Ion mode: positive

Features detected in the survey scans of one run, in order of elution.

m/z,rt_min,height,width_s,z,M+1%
443.470,2.82,6.0e3,3,2,54
215.092,2.82,4.6e3,17,-,-
585.969,2.82,4.5e3,2,-,-
434.733,2.82,3.8e3,2,-,-
593.312,2.82,3.6e3,2,2,66
398.702,2.82,3.3e3,2,-,-
434.233,2.82,1.8e4,2,-,-
590.947,2.82,6.4e3,3,3,121
866.947,2.82,5.8e3,2,2,89
446.729,2.83,1.3e4,2,-,-
521.785,2.83,9.8e3,2,1,25
522.280,2.83,5.4e3,2,2,45
218.151,2.83,4.8e3,4,-,-
310.804,2.83,3.7e3,2,-,-
561.330,2.83,3.4e3,2,-,-
576.622,2.83,7.9e3,2,3,81
273.951,2.83,4.9e3,9,-,-
481.260,2.84,1.9e4,2,1,24
596.319,2.84,1.3e4,2,2,65
459.277,2.84,4.7e3,2,-,-
498.941,2.84,3.9e3,2,-,-
690.361,2.84,3.8e3,2,2,75
472.282,2.84,3.3e3,2,-,-
597.988,2.84,8.7e3,2,1,24
376.564,2.84,7.4e3,3,-,-
564.334,2.84,6.4e3,2,2,69
581.811,2.84,5.6e3,2,-,-
376.894,2.84,5.2e3,3,-,-
431.997,2.85,1.4e4,3,1,21
308.483,2.85,7.0e3,3,-,-
441.268,2.85,6.6e3,3,2,50
299.491,2.85,5.2e3,2,2,38
575.339,2.85,4.3e3,3,-,-
451.740,2.85,3.8e3,2,-,-
660.976,2.85,3.8e3,1,3,87
459.989,2.85,3.6e3,3,-,-
601.985,2.85,3.3e3,3,-,-
279.092,2.85,7.7e3,12,-,-
581.299,2.85,5.6e3,2,-,-
625.826,2.85,5.5e3,2,1,34
602.312,2.85,5.2e3,5,-,-
230.212,2.85,4.8e3,1,-,-
451.992,2.85,4.0e3,2,-,-
197.172,2.86,1.0e4,72,-,-
601.317,2.86,5.6e3,2,2,68
236.999,2.86,4.8e3,16,-,-
502.319,2.86,8.8e3,2,-,-
498.236,2.86,6.9e3,2,-,-
389.863,2.86,5.0e3,2,3,67
730.080,2.86,3.3e3,2,3,123
500.190,2.87,7.6e3,2,-,-
470.256,2.87,7.0e3,2,-,-
961.424,2.87,5.7e3,2,-,-
565.607,2.87,5.6e3,2,3,81
481.218,2.87,5.0e3,2,2,56
218.148,2.87,4.6e3,4,-,-
584.287,2.87,3.5e3,3,2,57
393.955,2.87,1.8e4,2,-,-
785.391,2.87,1.3e4,2,2,90
402.689,2.87,1.3e4,2,2,52
625.664,2.87,1.1e4,2,3,111
501.604,2.87,1.1e4,2,3,77
536.581,2.87,1.0e4,2,3,89
279.089,2.87,7.2e3,7,-,-
431.249,2.87,4.4e3,2,-,-
777.864,2.87,4.1e3,2,2,91
547.320,2.87,4.0e3,3,-,-
542.822,2.87,4.0e3,1,2,69
478.991,2.87,3.6e3,2,2,75
521.037,2.88,2.2e4,2,-,-
531.791,2.88,1.8e4,2,2,55
886.521,2.88,1.3e4,2,1,43
402.938,2.88,1.2e4,2,-,-
474.908,2.88,1.2e4,2,3,99
550.765,2.88,7.6e3,2,2,61
580.826,2.88,6.4e3,1,-,-
521.538,2.88,5.2e3,2,-,-
354.861,2.88,5.1e3,2,-,-
698.368,2.88,5.0e3,3,1,48
218.977,2.88,3.8e3,2,-,-
558.751,2.89,5.8e3,3,1,33
372.833,2.89,5.1e3,2,3,53
416.252,2.89,2.0e4,2,2,44
255.945,2.89,1.1e4,5,-,-
575.611,2.89,5.4e3,2,-,-
843.429,2.89,5.3e3,2,2,92
272.933,2.90,6.8e3,5,-,-
513.598,2.90,4.7e3,2,-,-
681.375,2.90,3.9e3,2,-,-
445.260,2.91,5.8e3,2,2,30
553.326,2.91,4.3e3,2,2,65
438.586,2.91,3.9e3,2,3,66
520.330,2.91,2.0e4,2,-,-
525.284,2.91,1.3e4,2,-,-
147.035,2.91,4.3e3,15,-,-
423.254,2.92,7.1e3,2,-,-
612.510,2.92,4.6e3,2,-,-
408.739,2.92,7.8e3,3,2,48
126.990,2.92,4.3e3,16,-,-
536.776,2.92,3.4e3,2,2,63
